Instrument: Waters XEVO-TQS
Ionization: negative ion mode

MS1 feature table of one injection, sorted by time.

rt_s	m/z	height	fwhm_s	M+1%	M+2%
277	94.744	1.1e6	26	-	-
277	136.104	1.1e6	11	-	-
277	94.552	1.0e6	13	-	-
277	200.894	1.0e6	13	-	-
277	151.725	9.9e5	13	-	-
279	208.832	1.3e6	21	-	-
279	169.075	9.0e5	47	-	-
282	478.851	1.4e6	26	-	-
282	186.617	1.3e6	29	-	-
282	114.400	1.2e6	16	-	-
282	137.192	1.1e6	32	-	-
282	120.546	1.1e6	24	-	-
282	266.897	1.1e6	24	-	-
282	268.562	8.2e5	32	-	-
285	255.822	1.6e6	42	-	-
285	147.244	1.3e6	18	-	-
285	249.100	1.3e6	16	-	-
285	200.573	1.2e6	34	-	-
285	284.374	1.1e6	24	-	-
285	159.088	1.1e6	29	-	-
285	341.221	8.7e5	18	-	-
287	121.314	1.7e6	45	-	-
287	499.015	1.4e6	29	-	-
287	498.759	1.4e6	58	-	-
287	215.042	1.4e6	32	-	-
287	152.109	1.2e6	29	-	-
287	146.411	9.2e5	40	-	-
290	172.532	1.4e6	16	-	-
290	256.270	1.3e6	53	-	-
290	125.604	1.3e6	16	-	-
290	125.476	1.1e6	29	-	-
293	92.695	1.6e6	26	-	-
293	498.695	1.5e6	45	-	-
293	283.926	1.5e6	18	-	-
293	264.849	1.3e6	24	-	-
293	276.948	9.7e5	21	-	-
293	171.892	7.4e5	18	-	-
293	135.975	7.3e5	16	-	-
295	340.965	1.4e6	16	-	-
295	151.597	1.1e6	32	-	-
298	186.745	1.5e6	37	-	-
298	341.093	1.5e6	82	-	-
298	232.519	1.1e6	21	-	-
298	450.814	1.0e6	21	-	-
300	256.078	1.3e6	40	-	-
300	451.390	1.3e6	29	-	-
300	449.661	1.2e6	18	-	-
303	158.960	1.6e6	29	-	-
303	240.842	1.3e6	16	-	-
303	186.809	1.3e6	29	-	-
303	187.321	1.3e6	53	-	-
303	267.154	1.2e6	16	-	-
303	171.828	1.1e6	40	-	-
303	451.646	1.1e6	18	-	-
303	156.847	1.0e6	21	-	-
303	196.796	1.0e6	18	-	-
303	187.193	9.4e5	21	-	-
306	265.105	1.1e6	24	-	-
306	134.887	1.1e6	16	-	-
306	213.121	1.1e6	34	-	-
306	94.552	1.1e6	21	-	-
306	451.262	1.0e6	21	-	-
308	451.070	1.7e6	37	-	-
308	451.454	1.4e6	63	-	-
308	61.451	1.3e6	26	-	-
308	266.833	1.2e6	42	-	-
308	340.837	1.1e6	45	-	-
308	196.860	1.0e6	26	-	-
308	498.439	9.0e5	42	-	-
308	264.657	9.0e5	34	-	-
311	194.876	1.7e6	29	-	-
311	341.157	1.5e6	16	-	-
311	154.862	1.3e6	40	-	-
311	196.924	1.2e6	26	-	-
314	125.988	1.3e6	21	-	-
314	127.652	1.2e6	26	-	-
314	232.903	1.1e6	26	-	-
314	186.681	1.1e6	21	-	-
316	173.236	1.6e6	71	-	-
316	256.526	1.2e6	21	-	-
316	89.174	1.1e6	18	-	-
316	92.888	1.1e6	21	-	-
316	283.606	1.1e6	11	-	-
316	160.752	1.0e6	26	-	-
319	115.296	1.6e6	21	-	-
319	126.052	1.6e6	11	-	-
319	135.719	1.3e6	37	-	-
319	194.619	1.1e6	21	-	-
319	499.143	1.1e6	18	-	-
321	118.817	1.7e6	113	-	-
321	127.973	1.6e6	26	-	-
321	158.639	1.4e6	26	-	-
321	116.512	1.1e6	53	-	-
321	477.699	9.9e5	40	-	-
324	216.450	1.7e6	29	-	-
324	200.829	1.6e6	50	-	-
324	172.084	1.2e6	37	-	-
327	137.192	1.7e6	37	-	-
327	165.426	1.7e6	119	-	-
327	127.909	1.7e6	53	-	-
